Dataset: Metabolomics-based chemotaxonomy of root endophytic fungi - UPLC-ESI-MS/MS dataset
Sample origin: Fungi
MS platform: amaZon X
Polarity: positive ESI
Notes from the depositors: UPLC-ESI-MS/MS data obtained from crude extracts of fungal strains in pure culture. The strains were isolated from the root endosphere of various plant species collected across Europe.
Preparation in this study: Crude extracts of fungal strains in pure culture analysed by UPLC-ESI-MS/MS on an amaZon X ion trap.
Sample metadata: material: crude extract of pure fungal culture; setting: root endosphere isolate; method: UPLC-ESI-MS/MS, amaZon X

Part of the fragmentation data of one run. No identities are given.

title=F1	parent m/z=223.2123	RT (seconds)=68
             m/z    Abundance (%)
         102.971                6
         112.960                5
         117.116                5
         123.141               10
         131.022                3
         137.130                5
         149.053                3
         150.959                7
         159.084                3
         162.924               13
         165.028               16
         174.928                5
         181.052               58
         190.991                5
         192.897               14
         196.868                3
         199.803                5
         200.957                4
         203.109               17
         204.177                3
         205.097              100
         205.928                3
END

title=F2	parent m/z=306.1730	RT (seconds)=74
             m/z    Abundance (%)
         133.050                3
         190.083               16
         191.160                2
         270.191               14
         286.201               30
         287.199                7
         288.194              100
         289.239               12
END

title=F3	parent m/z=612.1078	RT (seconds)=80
             m/z    Abundance (%)
         292.031               10
         301.997               17
         309.992               15
         311.010                5
         319.987               17
         321.010               10
         337.997              100
         338.997               43
         339.797                5
         363.975                7
         381.111                5
         381.455                5
         381.768                6
         382.030               11
         383.010               13
         399.825                6
         400.336                5
         400.718                4
         424.050                5
         425.021                5
         426.080               12
         427.053               34
END

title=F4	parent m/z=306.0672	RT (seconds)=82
             m/z    Abundance (%)
         190.102               15
         190.956                3
         270.188               20
         273.055                3
         286.190               30
         287.173                8
         288.198              100
         289.172                4
END

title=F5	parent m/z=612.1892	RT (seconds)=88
             m/z    Abundance (%)
         264.058                6
         292.035                4
         296.973                4
         301.935                8
         302.946                4
         309.995               22
         320.008               18
         320.990               16
         338.010              100
         338.998               81
         339.756                6
         356.225                4
         363.947                4
         381.762               14
         381.961               14
         382.682               10
         383.074               11
         409.012                4
         425.955               14
         427.069               25
         444.860                4
         550.134                4
END

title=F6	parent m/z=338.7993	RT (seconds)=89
             m/z    Abundance (%)
         251.004                2
         263.980                7
         269.057                2
         273.921                2
         277.096                3
         279.001               11
         292.008               30
         293.025               14
         294.053                2
         294.984               26
         295.983                5
         296.984               53
         298.014                3
         302.015               14
         303.029                6
         310.018               23
         310.981               14
         319.003               13
         319.976               33
         321.004              100
         321.993               18
END

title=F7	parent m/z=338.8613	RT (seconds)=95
             m/z    Abundance (%)
         255.043                3
         264.011                7
         265.028                3
         269.980                3
         276.984                4
         279.025               14
         280.109                4
         292.015               36
         292.997               22
         294.074                3
         294.998               20
         297.015               42
         297.983                3
         301.979               21
         303.052                5
         309.982               17
         311.014               16
         319.036                5
         319.973               35
         320.986              100
         321.712                3
         321.984               14
END

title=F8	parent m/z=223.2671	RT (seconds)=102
             m/z    Abundance (%)
         118.896                4
         137.085                2
         139.116               13
         147.101                5
         152.021                3
         160.053               12
         162.867                3
         165.054                5
         173.147                4
         175.115                4
         176.997               15
         177.959                3
         179.111                5
         181.066               98
         191.052                5
         192.116                7
         203.261               19
         204.022                8
         205.042              100
         208.988                4
END

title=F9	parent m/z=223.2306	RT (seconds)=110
             m/z    Abundance (%)
         123.121               12
         130.895                3
         136.989                2
         146.984                6
         149.070               12
         162.053                2
         163.073                9
         165.036                5
         173.209                4
         174.978                8
         175.110                3
         178.147                7
         179.122                7
         181.069               76
         183.022                3
         193.144                5
         195.113               16
         195.865                5
         203.102               11
         203.773                3
         205.078              100
         206.866                3
END

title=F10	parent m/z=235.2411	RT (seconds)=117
             m/z    Abundance (%)
         119.132               18
         131.122               24
         133.099               20
         139.041               14
         144.105               19
         147.124               40
         149.076                9
         151.036               18
         157.134               34
         159.095              100
         161.144               20
         165.068               12
         175.105               65
         176.083               32
         185.048               62
         189.133               75
         191.089               90
         193.074               41
         203.087               83
         205.082               12
         207.105               40
         217.071               25
END

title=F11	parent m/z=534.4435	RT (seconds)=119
             m/z    Abundance (%)
         444.021                3
         474.106                8
         475.125                3
         486.060                5
         492.065                2
         503.106                3
         504.062              100
         505.059               25
         506.057                5
         515.135                3
         516.127                4
         517.046               58
         518.055               16
END

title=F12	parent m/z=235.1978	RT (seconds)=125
             m/z    Abundance (%)
         119.084                8
         131.095               24
         133.111                8
         139.003                8
         144.070               16
         147.129               41
         151.056               15
         157.138               26
         159.097              100
         161.150               17
         167.063                8
         175.114               54
         176.095               37
         179.153               10
         185.090               41
         189.087               82
         191.139               76
         193.076               24
         203.093               57
         205.089               11
         207.080               38
         217.040               11
END

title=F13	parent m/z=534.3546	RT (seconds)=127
             m/z    Abundance (%)
         444.106                4
         474.061               13
         475.076                5
         486.036                5
         487.006                3
         503.063                4
         504.072              100
         505.043               31
         506.013                5
         514.982                3
         516.032                4
         517.053               40
         518.065               13
END

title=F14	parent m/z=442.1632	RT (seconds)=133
             m/z    Abundance (%)
         405.060                2
         405.988              100
         406.979               30
         408.052                7
         423.989               77
         424.959               20
         425.989                4
END

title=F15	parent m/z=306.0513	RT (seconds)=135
             m/z    Abundance (%)
         190.120               11
         270.213               16
         283.949                3
         286.209               32
         287.201                9
         288.216              100
         289.211                5
         289.932                6
END

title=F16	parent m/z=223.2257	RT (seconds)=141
             m/z    Abundance (%)
         119.114                3
         122.982                6
         135.022               20
         137.082                8
         147.086               22
         149.091                4
         151.021                4
         157.084                4
         165.116               10
         177.026               13
         179.127                4
         181.038               65
         183.075               27
         186.900               13
         192.990                5
         203.088               39
         204.137               20
         205.052              100
END

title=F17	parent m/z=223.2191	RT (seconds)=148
             m/z    Abundance (%)
         133.053                6
         147.174                6
         161.116                3
         165.013                6
         165.217                4
         166.178                4
         177.099                5
         177.998                6
         179.058                7
         181.103               26
         182.928                4
         184.960                2
         190.054                2
         190.965                3
         194.991                4
         202.886                7
         203.147                6
         204.181                3
         205.075              100
         206.803                2
END

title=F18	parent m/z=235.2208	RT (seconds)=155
             m/z    Abundance (%)
         117.085               14
         119.115               14
         131.115               32
         138.996               13
         144.090               10
         147.098               56
         157.096               44
         159.110               82
         161.101               24
         165.080               13
         175.099               58
         176.084               19
         179.105               17
         185.096               53
         189.110              100
         189.871               11
         191.135               80
         193.062               15
         203.071               71
         205.115               12
         207.043               36
         217.093               28
END

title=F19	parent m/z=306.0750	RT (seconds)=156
             m/z    Abundance (%)
         109.133                3
         164.163                2
         172.062                2
         190.120               19
         270.178               19
         286.181               33
         287.218                8
         288.206              100
         289.202                6
END

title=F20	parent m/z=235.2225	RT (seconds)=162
             m/z    Abundance (%)
         105.120               11
         119.074               16
         131.129               25
         133.101               12
         139.089                9
         144.083               12
         147.081               21
         151.053               18
         157.073               34
         157.952                7
         159.097              100
         161.136               25
         175.101               51
         176.138               39
         179.083               15
         185.116               33
         189.077               73
         191.123               62
         193.095               22
         203.075               51
         207.118               38
         217.070               20
END

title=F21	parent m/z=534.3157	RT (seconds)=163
             m/z    Abundance (%)
         444.054                4
         474.073                8
         475.052                3
         486.058                5
         487.237                2
         492.070                3
         503.085                4
         504.039              100
         505.028               26
         506.079                5
         515.081                3
         517.049               46
         518.060               12
END

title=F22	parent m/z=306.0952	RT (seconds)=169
             m/z    Abundance (%)
         190.092               15
         223.033                3
         245.031                3
         270.203               16
         286.205               30
         287.272                8
         288.231              100
         289.217                9
END

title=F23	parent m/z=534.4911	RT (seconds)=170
             m/z    Abundance (%)
         444.116                2
         474.086                6
         475.056                4
         486.100                4
         487.022                4
         503.038                3
         504.083              100
         505.038               27
         506.026                5
         516.054                5
         517.054               41
         518.059               11
END

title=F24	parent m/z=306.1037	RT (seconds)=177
             m/z    Abundance (%)
         162.172                2
         174.151                2
         190.058               14
         270.191               17
         286.210               30
         287.242               10
         288.203              100
         289.206                7
END

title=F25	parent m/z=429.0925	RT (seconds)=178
             m/z    Abundance (%)
         181.058                2
         223.045                6
         294.994               13
         295.984                2
         339.993                5
         350.971                3
         353.104                3
         369.070                3
         371.041                2
         397.082                4
         398.053              100
         399.031               19
         400.059                3
         410.056                2
         411.058                6
         412.067                2
END

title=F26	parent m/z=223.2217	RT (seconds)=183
             m/z    Abundance (%)
         107.012                5
         121.147                6
         137.116                3
         144.091               16
         147.105               13
         149.089               10
         164.914                6
         174.931                6
         177.053                3
         178.115                6
         179.120                8
         181.012               41
         187.178                6
         190.116                5
         190.998                7
         192.772               14
         196.022                2
         203.022               10
         204.080               11
         205.025              100
         206.083                3
         208.022                5
END

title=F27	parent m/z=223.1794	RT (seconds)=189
             m/z    Abundance (%)
         111.021                5
         114.054                4
         119.053                7
         133.928                8
         138.022                6
         159.022                5
         161.074               11
         161.834                4
         163.161                5
         164.996                9
         174.929                4
         178.147                4
         181.059               73
         184.084               11
         190.053                5
         195.077               10
         203.119               18
         204.241                9
         205.062              100
         206.143                5
         208.053                5
         220.053                4
END

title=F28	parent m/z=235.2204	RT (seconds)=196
             m/z    Abundance (%)
         117.059               13
         119.074               19
         131.073               25
         133.081               15
         135.112               15
         144.087               25
         147.122               47
         151.107               27
         157.100               53
         159.142               99
         161.107               16
         165.130               12
         175.102               79
         176.081               44
         179.153               18
         185.045               43
         189.096              100
         191.083               67
         193.125               31
         203.074               47
         207.092               40
         217.085               31
END

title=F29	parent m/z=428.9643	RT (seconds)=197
             m/z    Abundance (%)
         223.093                6
         294.968               11
         296.037                4
         310.176                2
         334.115                2
         340.008                3
         352.964                3
         369.054                5
         397.151                6
         398.080              100
         399.066               21
         400.040                5
         409.986                3
         411.072                7
END

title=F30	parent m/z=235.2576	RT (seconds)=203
             m/z    Abundance (%)
         117.053                9
         119.088                8
         131.091               17
         139.067               15
         144.093               10
         147.052               17
         149.042               10
         157.082               38
         159.109              100
         161.077               14
         165.048                9
         175.113               49
         176.096               21
         179.141               10
         185.064               45
         189.069               58
         191.144               61
         193.101               18
         203.079               35
         207.156               20
         216.100               10
         217.089               13
END

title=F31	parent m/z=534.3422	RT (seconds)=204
             m/z    Abundance (%)
         444.091                4
         474.080               11
         475.120                4
         486.016                4
         487.040                3
         503.209                4
         504.059              100
         505.072               27
         506.058                5
         516.106                4
         517.048               37
         518.013                9
END

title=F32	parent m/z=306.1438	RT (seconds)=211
             m/z    Abundance (%)
         164.077                2
         190.105               12
         270.242               12
         286.196               25
         287.190                8
         288.202              100
         289.196                9
END

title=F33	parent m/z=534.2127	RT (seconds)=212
             m/z    Abundance (%)
         444.088                3
         461.930                3
         474.077               12
         475.109                4
         486.033                5
         504.066              100
         505.038               26
         505.921                4
         514.986                3
         515.949                2
         517.052               34
         518.021                8
END

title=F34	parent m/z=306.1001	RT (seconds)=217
             m/z    Abundance (%)
         109.114                2
         139.061                2
         174.128                3
         190.085               14
         245.006                2
         270.206               19
         286.202               35
         287.128                9
         288.177              100
         289.157                8
END

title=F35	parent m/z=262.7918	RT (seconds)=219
             m/z    Abundance (%)
         105.125                3
         117.106                4
         134.102                3
         145.076                3
         157.080                5
         161.100                5
         170.212                5
         171.132                7
         187.119                6
         188.967                3
         192.991                5
         197.094               20
         199.135                7
         203.972                3
         215.078               28
         217.921                5
         225.119               11
         233.095                4
         234.011                5
         243.091               68
         244.132              100
         245.168                8
END

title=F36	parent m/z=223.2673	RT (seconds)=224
             m/z    Abundance (%)
         109.115                5
         123.147                5
         129.115                8
         133.091                8
         147.035                8
         148.960                5
         157.142               15
         161.117               12
         163.135               20
         165.053               27
         175.150               16
         176.958               14
         179.050               10
         181.063               47
         183.090                8
         183.229                4
         191.052                9
         194.990                5
         203.080               26
         204.031               15
         204.180               11
         205.001              100
END

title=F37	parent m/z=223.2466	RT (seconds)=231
             m/z    Abundance (%)
         105.053               12
         111.027               12
         121.022                7
         135.053               12
         147.054               11
         159.053                5
         160.881                9
         162.991                6
         165.106               58
         175.116                6
         177.164               23
         179.043              100
         180.108               12
         181.036               57
         182.998               19
         187.022                9
         191.116                7
         195.115                6
         203.101               51
         204.019                8
         205.045               94
         206.147               16
END

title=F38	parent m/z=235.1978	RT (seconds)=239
             m/z    Abundance (%)
         131.044               20
         133.087               21
         139.019               12
         144.087               19
         147.109               51
         151.047               17
         157.056               53
         159.115               91
         161.119               23
         165.098               17
         175.104               79
         176.119               38
         179.093               26
         185.142               48
         187.114               12
         189.089               84
         191.135              100
         193.098               39
         203.072               52
         205.072               12
         207.137               43
         217.118               37
END

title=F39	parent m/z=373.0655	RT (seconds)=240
             m/z    Abundance (%)
         125.052               91
         143.013                9
         151.121                5
         169.054               42
         177.020                4
         185.041               10
         187.086                7
         229.066                5
         244.130                8
         261.083                4
         276.940                6
         307.976                6
         309.045                4
         311.047               20
         327.096               30
         328.052                7
         329.047              100
         330.014                7
         353.081               10
         354.069                9
         355.087               45
         356.008               11
END

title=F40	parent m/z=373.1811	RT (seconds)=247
             m/z    Abundance (%)
         125.073               35
         143.094                7
         169.062               12
         185.040               17
         260.991                4
         293.044                2
         297.113                4
         310.676                2
         311.064               13
         312.077                4
         329.045              100
         330.060               16
         339.089                3
         354.117                3
         355.105                8
         356.057                2
END

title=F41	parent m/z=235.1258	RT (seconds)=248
             m/z    Abundance (%)
         119.083               16
         131.092               30
         133.118               16
         147.131               34
         149.086               10
         151.074               23
         157.121               47
         159.093              100
         161.110               41
         167.086               11
         175.066               70
         176.132               32
         179.126               27
         185.107               64
         189.079               92
         189.986               12
         191.104               93
         193.009               60
         203.075               53
         207.092               29
         215.097               33
         217.112               22
END

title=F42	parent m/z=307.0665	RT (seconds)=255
             m/z    Abundance (%)
         137.053                2
         175.112                2
         181.030               19
         190.096               13
         208.044                4
         215.107                3
         225.057                3
         229.099                3
         243.062                8
         244.029                3
         245.056                3
         247.078               13
         248.075                5
         261.055                7
         270.211               13
         271.182                9
         271.994                3
         287.218                6
         288.227               59
         289.071               72
         290.096                9
         307.068              100
END

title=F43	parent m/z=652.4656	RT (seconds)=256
             m/z    Abundance (%)
         197.101                3
         227.057                4
         244.094               76
         245.040               11
         409.235               10
         440.218              100
         441.195               20
         506.285                4
         558.050                4
         560.125                3
         562.026                6
         580.238                5
         587.986                3
         588.934                8
         589.932                5
         590.105                3
         604.967                3
         607.958                3
         609.055                3
         614.992                3
         632.969                3
         634.390                5
END

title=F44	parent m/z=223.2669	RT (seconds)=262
             m/z    Abundance (%)
         101.081                3
         109.144                2
         120.896                4
         121.090                4
         133.085                3
         149.053                9
         151.022                3
         159.084                5
         161.151                6
         165.034               10
         173.022                4
         175.112                5
         177.038               10
         179.013                3
         181.096              100
         183.119               15
         183.991                8
         193.007                7
         202.993               11
         203.202               10
         205.055               97
         206.843                3
END

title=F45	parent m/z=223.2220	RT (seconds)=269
             m/z    Abundance (%)
         109.105               14
         111.085                5
         119.083               12
         125.150                7
         131.084                7
         147.035                5
         163.124               15
         165.062               13
         175.057               10
         177.147               18
         177.843               10
         178.011               10
         179.130                6
         181.001               33
         181.928                3
         187.053                6
         191.022                9
         192.967                4
         194.803                4
         203.081               13
         203.259               19
         205.055              100
END

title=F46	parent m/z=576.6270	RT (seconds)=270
             m/z    Abundance (%)
         183.088               30
         184.189                5
         211.120               49
         212.138                4
         223.150               11
         251.110               48
         252.121                9
         295.022                7
         326.157               89
         327.096                9
         433.261                4
         439.292                6
         440.257                3
         460.183                3
         461.258              100
         462.240               25
         513.153                5
         528.258                4
         546.103               32
         547.052                6
         548.119                4
         559.125               11
END

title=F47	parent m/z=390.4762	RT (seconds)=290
             m/z    Abundance (%)
         211.968                6
         239.957                5
         253.980               10
         281.982               15
         299.918               11
         300.343               14
         300.803               16
         301.149               11
         301.875                9
         303.106                6
         305.039               70
         306.016               13
         322.094                8
         344.048                9
         347.023              100
         348.018               39
         349.046               11
         362.021               20
         372.017               32
         373.049               58
         374.023                9
         374.996                5
END

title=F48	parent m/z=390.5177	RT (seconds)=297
             m/z    Abundance (%)
         239.955                8
         253.942               11
         281.992               18
         300.020               11
         300.323               14
         300.826                7
         301.237               11
         302.184                5
         302.980                8
         305.007               53
         306.045               11
         322.104                8
         344.016                7
         347.027              100
         348.017               37
         349.056               11
         362.032               18
         363.077                6
         372.054               29
         373.042               33
         374.060                6
         374.905                7
END

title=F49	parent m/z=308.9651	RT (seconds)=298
             m/z    Abundance (%)
         165.045               11
         217.078                4
         221.057                4
         229.130                3
         245.108               22
         255.080                5
         273.081               24
         289.200                8
         291.084              100
         292.088               11
END

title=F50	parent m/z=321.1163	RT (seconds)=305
             m/z    Abundance (%)
         113.013                3
         150.969               12
         177.069                3
         183.005                3
         197.014                3
         207.059               17
         215.109                6
         227.176                4
         229.013                4
         242.997               12
         244.064                4
         247.105                3
         257.097                3
         271.015               70
         272.021                7
         285.012                3
         289.002              100
         290.025                9
         301.194                4
         303.017               18
         303.166                5
         304.029                4
END

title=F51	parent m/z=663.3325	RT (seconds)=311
             m/z    Abundance (%)
         271.004               17
         329.059               50
         330.049               10
         343.041              100
         343.993               14
         357.073                5
         390.026                7
         494.063                6
         494.844                5
         495.231                8
         551.254               13
         552.339                8
         597.988               10
         598.998                8
         600.021                5
         607.299               20
         618.088                5
         626.046               11
         628.012               31
         629.150                6
         645.019                7
         646.055                5
END

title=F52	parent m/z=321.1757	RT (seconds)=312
             m/z    Abundance (%)
         113.021                6
         151.039               22
         191.023                4
         207.048               20
         215.072                9
         225.133                7
         227.035                4
         229.090                6
         233.061                4
         243.030                8
         259.091                6
         261.071                4
         271.044               74
         271.988                9
         275.052                4
         289.013              100
         290.039                6
         292.173                3
         301.067               17
         301.259                5
         302.120                6
         303.032               29
END

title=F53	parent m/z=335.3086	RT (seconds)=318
             m/z    Abundance (%)
         165.055               22
         166.055                2
         205.029                3
         221.056              100
         222.017               14
         289.053                4
         303.038                7
         317.071               14
END

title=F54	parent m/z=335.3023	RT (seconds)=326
             m/z    Abundance (%)
         165.028               19
         181.013                5
         205.031                5
         206.009                3
         221.044              100
         222.036               11
         245.130                3
         289.080                5
         303.081                6
         317.053               12
END

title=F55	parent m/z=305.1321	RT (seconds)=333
             m/z    Abundance (%)
         142.972                3
         151.031                3
         190.092                6
         191.074               57
         192.041                3
         223.112                2
         227.035                3
         229.047               23
         231.034                2
         244.036               10
         245.042                7
         255.016                2
         259.074               49
         270.157                6
         273.040              100
         274.027                8
         275.128                3
         285.007                3
         286.189               15
         287.070               12
         288.182               18
         288.349                4
END

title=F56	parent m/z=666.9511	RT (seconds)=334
             m/z    Abundance (%)
         327.040                4
         343.046               17
         345.058              100
         346.024               15
         357.053               16
         385.121                5
         388.036               12
         497.035                5
         500.041               14
         539.586                5
         586.196                4
         601.130                4
         605.206                5
         619.052                8
         619.897                4
         628.922                7
         629.208                4
         629.914                6
         646.950                5
         647.128                6
         647.995                7
         649.004                6
END

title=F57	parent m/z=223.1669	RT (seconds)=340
             m/z    Abundance (%)
         107.115               10
         111.078                9
         119.115                5
         139.023                4
         144.987                3
         147.039               15
         152.053               11
         161.209               10
         165.133                7
         174.999               10
         177.147                7
         177.866                4
         178.124                3
         179.171               23
         180.084                7
         181.117               87
         184.053               11
         190.929                3
         195.022                3
         203.098               30
         204.991              100
         205.928                3
END

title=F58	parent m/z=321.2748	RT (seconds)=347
             m/z    Abundance (%)
         151.005               55
         164.996                5
         179.119                3
         191.016                6
         198.903                3
         207.017              100
         207.974               10
         227.056                4
         228.112                4
         235.025                6
         243.001               16
         257.038                5
         259.038                7
         261.027                6
         271.021               42
         272.021               14
         273.102                5
         275.065                7
         285.010               13
         288.993               98
         289.968               12
         303.038               10
END

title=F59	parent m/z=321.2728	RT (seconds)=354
             m/z    Abundance (%)
         151.028               32
         165.064                4
         191.076                7
         207.029               80
         208.043               11
         215.031                5
         227.054                6
         229.055                3
         235.049                4
         243.017               11
         253.002                5
         257.070                7
         261.039                5
         271.010               38
         272.031               11
         275.075               12
         285.033               10
         286.086                3
         289.013              100
         290.061               10
         301.147                4
         303.012                9
END

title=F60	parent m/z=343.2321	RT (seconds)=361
             m/z    Abundance (%)
         121.030               16
         141.024               18
         146.086               27
         169.116               31
         173.082               58
         177.022               15
         192.944               33
         223.010               20
         235.059               87
         244.053               16
         250.920               16
         265.948               26
         279.107              100
         280.023               24
         297.092               58
         300.889               41
         305.094               52
         319.147               16
         323.155              100
         325.083               37
         326.919               29
         329.014               17
END

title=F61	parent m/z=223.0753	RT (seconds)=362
             m/z    Abundance (%)
         109.084                4
         119.081                6
         121.012                4
         145.096                3
         147.103                4
         159.095               10
         165.017               11
         175.094                4
         177.112               11
         179.128               10
         181.068               57
         183.088                4
         202.906                6
         203.178                7
         205.049              100
         205.961                5
         208.267                4
END

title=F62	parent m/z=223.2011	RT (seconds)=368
             m/z    Abundance (%)
         117.147                5
         134.991                3
         144.961               11
         149.047                3
         153.147                4
         156.989                4
         160.898               10
         165.018               11
         177.130               12
         178.116               17
         181.071               64
         185.055               20
         187.147                5
         191.053                4
         193.053               11
         202.906               31
         203.127               37
         203.200                9
         205.033              100
         206.067               10
         208.021               10
END

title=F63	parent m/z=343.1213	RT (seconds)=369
             m/z    Abundance (%)
         109.084               12
         173.010               29
         192.954               15
         206.959               14
         215.928               17
         224.928               13
         245.025               15
         269.155               13
         270.984               15
         274.272               14
         279.080               21
         283.028               33
         293.086               20
         294.211               12
         297.119               17
         305.178               20
         323.159              100
         324.060               24
         325.053               36
         326.017               12
         327.018               37
         339.053               13
END
